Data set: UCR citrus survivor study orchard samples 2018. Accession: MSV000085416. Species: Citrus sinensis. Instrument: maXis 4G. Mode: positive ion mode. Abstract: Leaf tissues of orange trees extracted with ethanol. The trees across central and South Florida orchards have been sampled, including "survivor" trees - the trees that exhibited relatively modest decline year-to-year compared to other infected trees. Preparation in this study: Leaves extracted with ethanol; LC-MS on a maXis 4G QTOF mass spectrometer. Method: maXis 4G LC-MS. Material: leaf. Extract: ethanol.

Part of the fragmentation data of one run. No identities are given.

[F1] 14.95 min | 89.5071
    77.9992   34
    82.9970   9
    87.0046   100
    88.0034   6

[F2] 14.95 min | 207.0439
    113.9598   61
    125.9865   100
    128.9520   53
    141.9892   61
    184.0806   54
    191.0580   57
    196.0372   95
    198.0434   54
    204.8883   62
    205.0520   63

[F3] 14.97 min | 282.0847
    97.0944   64
    98.0086   75
    110.0198   58
    115.9604   81
    139.9904   69
    192.8388   64
    198.0229   81
    199.0071   58
    236.8881   100
    257.8985   69

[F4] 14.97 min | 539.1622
    281.0796   100
    282.0793   13
    299.0903   16
    509.9957   5

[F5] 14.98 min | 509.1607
    251.0685   47
    252.0715   6
    269.0803   5
    281.0800   100
    282.0836   18
    299.0918   20

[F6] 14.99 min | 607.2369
    243.1729   7
    244.1741   6
    345.2417   11
    346.2441   19
    349.1426   100
    350.1469   34
    351.1501   7
    386.1042   5
    546.6893   4

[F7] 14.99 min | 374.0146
    156.0617   5
    185.0610   34
    213.0549   100
    214.0615   7
    226.8979   5
    228.0427   5
    228.0771   11
    248.9071   6
    327.1609   13
    331.0472   5

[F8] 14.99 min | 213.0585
    84.9603   14
    115.0524   9
    128.0604   32
    143.9973   10
    146.0590   8
    176.0476   10
    185.0660   12
    193.0585   10
    197.0551   15
    213.0545   100

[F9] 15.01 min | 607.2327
    258.0925   7
    281.0794   5
    345.2356   7
    346.2417   11
    349.1419   100
    350.1479   11

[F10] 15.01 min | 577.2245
    213.0539   7
    251.0715   5
    345.2454   15
    346.2475   9
    349.1426   100
    350.1459   15
